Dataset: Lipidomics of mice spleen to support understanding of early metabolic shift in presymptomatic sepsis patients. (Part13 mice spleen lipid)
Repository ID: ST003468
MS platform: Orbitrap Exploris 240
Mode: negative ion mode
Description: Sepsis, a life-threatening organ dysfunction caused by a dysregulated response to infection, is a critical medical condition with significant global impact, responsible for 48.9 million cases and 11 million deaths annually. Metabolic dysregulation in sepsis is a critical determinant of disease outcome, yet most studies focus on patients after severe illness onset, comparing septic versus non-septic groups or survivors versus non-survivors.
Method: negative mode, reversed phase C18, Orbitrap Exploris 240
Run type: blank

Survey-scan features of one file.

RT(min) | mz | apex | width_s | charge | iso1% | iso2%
1.06 | 440.829 | 3.5e4 | 17 | - | - | -
1.06 | 703.750 | 2.7e4 | 5 | - | - | -
1.06 | 320.848 | 2.6e4 | 47 | - | - | -
1.07 | 576.803 | 4.8e4 | 59 | - | - | -
1.07 | 549.936 | 4.7e4 | 4 | - | - | -
1.07 | 616.839 | 3.8e4 | 37 | - | - | -
1.07 | 509.935 | 3.5e4 | 3 | - | - | -
1.08 | 507.939 | 5.7e4 | 5 | - | - | -
1.08 | 573.970 | 5.3e4 | 3 | - | - | -
1.08 | 600.007 | 5.2e4 | 5 | - | - | -
1.08 | 547.073 | 4.8e4 | 3 | - | - | -
1.08 | 499.907 | 4.3e4 | 4 | - | - | -
1.08 | 530.024 | 3.8e4 | 3 | - | - | -
1.08 | 536.966 | 3.8e4 | 3 | - | - | -
1.08 | 497.910 | 3.5e4 | 4 | - | - | -
1.08 | 373.044 | 3.4e4 | 6 | - | - | -
1.08 | 509.966 | 3.4e4 | 3 | - | - | -
1.08 | 278.828 | 3.1e4 | 16 | - | - | -
1.08 | 473.851 | 2.8e4 | 38 | - | - | -
1.08 | 681.756 | 2.7e4 | 13 | - | - | -
1.08 | 799.141 | 2.4e4 | 13 | - | - | -
1.08 | 281.950 | 2.3e4 | 13 | - | - | -
1.09 | 308.936 | 3.9e4 | 38 | - | - | -
1.09 | 267.848 | 3.4e4 | 25 | - | - | -
1.09 | 638.772 | 3.1e4 | 29 | - | - | -
1.09 | 212.882 | 2.3e4 | 27 | - | - | -
1.10 | 561.090 | 5.4e4 | 3 | - | - | -
1.10 | 570.787 | 2.8e4 | 11 | - | - | -
1.10 | 446.905 | 2.6e4 | 22 | - | - | -
1.10 | 379.936 | 2.3e4 | 16 | - | - | -
1.11 | 805.195 | 3.1e4 | 23 | - | - | -
1.11 | 514.164 | 3.0e4 | 30 | - | - | -
1.12 | 580.803 | 2.4e4 | 4 | - | - | -
1.12 | 213.873 | 2.3e4 | 18 | - | - | -
1.16 | 417.070 | 3.4e4 | 3 | - | - | -
1.17 | 513.169 | 3.0e4 | 10 | - | - | -
1.17 | 275.906 | 3.0e4 | 9 | - | - | -
1.17 | 210.942 | 2.4e4 | 5 | - | - | -
1.17 | 587.978 | 2.3e4 | 6 | - | - | -
1.18 | 551.051 | 3.4e4 | 3 | - | - | -
1.18 | 408.862 | 2.3e4 | 4 | - | - | -
1.19 | 250.145 | 5.0e4 | 3 | - | - | -
1.19 | 290.934 | 3.8e4 | 13 | - | - | -
1.19 | 501.859 | 2.4e4 | 18 | - | - | -
1.20 | 212.911 | 3.5e4 | 14 | - | - | -
1.20 | 592.837 | 2.7e4 | 21 | - | - | -
1.20 | 273.918 | 2.4e4 | 19 | - | - | -
1.21 | 590.044 | 3.1e4 | 4 | - | - | -
1.22 | 830.762 | 2.4e4 | 11 | - | - | -
1.22 | 684.826 | 2.4e4 | 9 | - | - | -
1.23 | 551.799 | 4.9e4 | 24 | - | - | -
1.23 | 446.845 | 4.7e4 | 44 | - | - | -
1.23 | 722.795 | 2.3e4 | 19 | - | - | -
1.25 | 319.889 | 3.1e4 | 46 | - | - | -
1.25 | 656.160 | 2.3e4 | 8 | - | - | -
1.26 | 460.875 | 3.5e4 | 128 | - | - | -
1.27 | 312.856 | 2.8e4 | 17 | - | - | -
1.29 | 257.955 | 3.6e4 | 35 | - | - | -
1.30 | 622.857 | 2.8e4 | 9 | - | - | -
1.30 | 343.909 | 2.7e4 | 5 | - | - | -
1.30 | 233.915 | 2.3e4 | 15 | - | - | -
1.31 | 278.908 | 3.4e4 | 46 | - | - | -
1.31 | 220.986 | 2.4e4 | 19 | - | - | -
1.31 | 493.112 | 2.3e4 | 29 | - | - | -
1.32 | 299.259 | 3.0e4 | 9 | - | - | -
1.32 | 304.925 | 2.4e4 | 7 | - | - | -
1.33 | 336.931 | 3.3e4 | 42 | - | - | -
1.33 | 745.138 | 2.7e4 | 14 | - | - | -
1.35 | 511.962 | 3.1e4 | 6 | - | - | -
1.35 | 361.889 | 2.8e4 | 17 | - | - | -
1.37 | 877.215 | 3.2e4 | 17 | - | - | -
1.37 | 712.775 | 2.7e4 | 16 | - | - | -
1.39 | 505.802 | 4.5e4 | 14 | - | - | -
1.39 | 744.140 | 2.8e4 | 55 | - | - | -
1.39 | 301.863 | 2.8e4 | 21 | - | - | -
1.40 | 571.928 | 5.2e4 | 5 | - | - | -
1.40 | 225.025 | 2.5e4 | 25 | - | - | -
1.40 | 248.960 | 2.4e4 | 19 | - | - | -
1.41 | 771.335 | 5.6e4 | 4 | - | - | -
1.41 | 645.072 | 5.6e4 | 3 | - | - | -
1.41 | 619.016 | 5.4e4 | 3 | - | - | -
1.41 | 550.798 | 4.6e4 | 7 | - | - | -
1.41 | 663.997 | 4.4e4 | 4 | - | - | -
1.41 | 328.880 | 4.0e4 | 5 | - | - | -
1.41 | 410.898 | 3.4e4 | 41 | - | - | -
1.41 | 465.247 | 3.2e4 | 23 | - | - | -
1.41 | 528.863 | 3.2e4 | 11 | - | - | -
1.41 | 227.796 | 2.9e4 | 64 | - | - | -
1.41 | 622.790 | 2.9e4 | 9 | - | - | -
1.41 | 227.492 | 2.8e4 | 29 | - | - | -
1.41 | 447.064 | 2.7e4 | 6 | - | - | -
1.41 | 238.874 | 2.7e4 | 17 | - | - | -
1.41 | 440.909 | 2.5e4 | 33 | - | - | -
1.41 | 281.950 | 2.3e4 | 18 | - | - | -
1.42 | 306.937 | 5.1e4 | 57 | - | - | -
1.42 | 583.985 | 4.2e4 | 4 | - | - | -
1.42 | 513.369 | 4.0e4 | 5 | - | - | -
1.42 | 625.352 | 3.2e4 | 3 | - | - | -
1.42 | 709.365 | 3.0e4 | 4 | - | - | -
1.42 | 304.902 | 2.3e4 | 14 | - | - | -
1.43 | 295.043 | 4.7e4 | 79 | - | - | -
1.43 | 212.929 | 4.3e4 | 5 | - | - | -
1.43 | 656.024 | 3.1e4 | 4 | - | - | -
1.43 | 590.834 | 2.9e4 | 19 | - | - | -
1.43 | 563.361 | 2.7e4 | 5 | - | - | -
1.43 | 424.843 | 2.5e4 | 19 | - | - | -
1.45 | 680.414 | 3.0e4 | 6 | 3 | 70 | -
1.45 | 784.765 | 2.3e4 | 4 | - | - | -
1.46 | 518.832 | 5.1e4 | 108 | - | - | -
1.46 | 514.833 | 3.1e4 | 5 | - | - | -
1.46 | 654.034 | 2.5e4 | 8 | - | - | -
1.47 | 214.783 | 3.0e4 | 49 | - | - | -
1.48 | 247.840 | 2.6e4 | 79 | - | - | -
1.48 | 553.325 | 2.4e4 | 3 | - | - | -
1.48 | 362.934 | 2.3e4 | 13 | - | - | -
1.52 | 306.909 | 2.5e4 | 26 | - | - | -
1.54 | 203.978 | 5.1e4 | 83 | - | - | -
1.54 | 212.946 | 3.4e4 | 73 | - | - | -
1.54 | 220.986 | 2.8e4 | 78 | - | - | -
1.55 | 625.803 | 2.8e4 | 12 | - | - | -
1.55 | 213.873 | 2.3e4 | 13 | - | - | -
1.56 | 437.814 | 2.7e4 | 10 | - | - | -
1.56 | 405.863 | 2.4e4 | 30 | - | - | -
1.56 | 830.761 | 2.3e4 | 6 | - | - | -
1.56 | 328.753 | 2.3e4 | 28 | - | - | -
1.58 | 698.286 | 4.8e4 | 4 | - | - | -
1.58 | 671.268 | 3.8e4 | 3 | - | - | -
1.58 | 354.913 | 2.6e4 | 7 | - | - | -
1.58 | 229.882 | 2.4e4 | 8 | - | - | -
1.58 | 435.875 | 2.3e4 | 13 | - | - | -
1.60 | 749.743 | 2.6e4 | 6 | - | - | -
1.60 | 361.889 | 2.5e4 | 13 | - | - | -
1.60 | 466.160 | 2.3e4 | 10 | - | - | -
1.61 | 326.755 | 3.3e4 | 25 | - | - | -
1.61 | 513.169 | 3.1e4 | 35 | - | - | -
1.61 | 528.863 | 2.7e4 | 26 | - | - | -
1.61 | 223.848 | 2.3e4 | 27 | - | - | -
1.62 | 223.899 | 3.2e4 | 6 | - | - | -
1.62 | 661.998 | 2.8e4 | 6 | - | - | -
1.62 | 652.105 | 2.6e4 | 15 | - | - | -
1.63 | 331.979 | 2.4e4 | 11 | - | - | -
1.63 | 334.939 | 2.3e4 | 29 | - | - | -
1.64 | 421.841 | 4.9e4 | 39 | - | - | -
1.64 | 273.918 | 2.9e4 | 15 | - | - | -
1.66 | 315.075 | 3.1e4 | 16 | - | - | -
1.66 | 628.806 | 2.8e4 | 13 | - | - | -
1.68 | 253.960 | 2.4e4 | 19 | - | - | -
1.69 | 312.856 | 3.2e4 | 9 | - | - | -
1.69 | 233.915 | 2.7e4 | 23 | - | - | -
1.70 | 271.228 | 3.8e4 | 4 | - | - | -
1.70 | 280.941 | 3.0e4 | 31 | - | - | -
1.70 | 446.906 | 2.5e4 | 9 | - | - | -
1.71 | 273.881 | 3.0e4 | 13 | - | - | -
1.72 | 300.902 | 3.1e4 | 39 | - | - | -
1.72 | 587.836 | 2.3e4 | 9 | - | - | -
1.75 | 830.761 | 2.4e4 | 13 | - | - | -
1.76 | 725.122 | 4.2e4 | 37 | - | - | -
1.77 | 731.177 | 3.3e4 | 19 | - | - | -
1.77 | 661.998 | 2.4e4 | 7 | - | - | -
1.78 | 492.832 | 2.8e4 | 26 | - | - | -
1.78 | 330.877 | 2.7e4 | 13 | - | - | -
1.78 | 877.216 | 2.6e4 | 19 | - | - | -
1.78 | 495.109 | 2.6e4 | 14 | - | - | -
1.80 | 712.773 | 2.6e4 | 9 | - | - | -
1.81 | 491.998 | 3.1e4 | 3 | - | - | -
1.81 | 361.889 | 3.0e4 | 9 | - | - | -
1.81 | 210.943 | 2.3e4 | 7 | - | - | -
1.86 | 595.121 | 2.5e4 | 26 | - | - | -
1.87 | 346.881 | 3.0e4 | 14 | - | - | -
1.88 | 388.874 | 4.7e4 | 30 | - | - | -
1.88 | 440.829 | 3.1e4 | 17 | - | - | -
1.88 | 389.891 | 2.9e4 | 53 | - | - | -
1.88 | 592.776 | 2.6e4 | 5 | - | - | -
1.88 | 621.786 | 2.5e4 | 5 | - | - | -
1.88 | 622.856 | 2.4e4 | 11 | - | - | -
1.89 | 573.790 | 2.6e4 | 11 | - | - | -
1.89 | 384.875 | 2.5e4 | 9 | - | - | -
1.89 | 275.906 | 2.4e4 | 29 | - | - | -
1.89 | 354.913 | 2.4e4 | 9 | - | - | -
1.89 | 320.849 | 2.3e4 | 12 | - | - | -
1.90 | 280.825 | 2.6e4 | 29 | - | - | -
1.91 | 324.757 | 3.1e4 | 21 | - | - | -
1.93 | 298.156 | 2.5e4 | 13 | - | - | -
1.96 | 318.852 | 2.6e4 | 57 | - | - | -
1.97 | 457.879 | 2.8e4 | 35 | - | - | -
1.98 | 241.056 | 3.4e4 | 18 | - | - | -
1.99 | 324.882 | 3.9e4 | 10 | - | - | -
1.99 | 359.871 | 2.9e4 | 13 | - | - | -
1.99 | 371.840 | 2.7e4 | 43 | - | - | -
1.99 | 628.807 | 2.4e4 | 16 | - | - | -
1.99 | 637.052 | 2.4e4 | 3 | - | - | -
1.99 | 644.850 | 2.3e4 | 9 | - | - | -
1.99 | 758.765 | 2.3e4 | 6 | - | - | -
2.00 | 296.882 | 4.9e4 | 9 | - | - | -
2.00 | 590.834 | 3.3e4 | 5 | - | - | -
2.00 | 368.889 | 2.9e4 | 37 | - | - | -
2.00 | 306.909 | 2.7e4 | 9 | - | - | -
2.00 | 241.883 | 2.5e4 | 57 | - | - | -
2.01 | 450.844 | 4.9e4 | 14 | - | - | -
2.01 | 720.011 | 4.7e4 | 3 | - | - | -
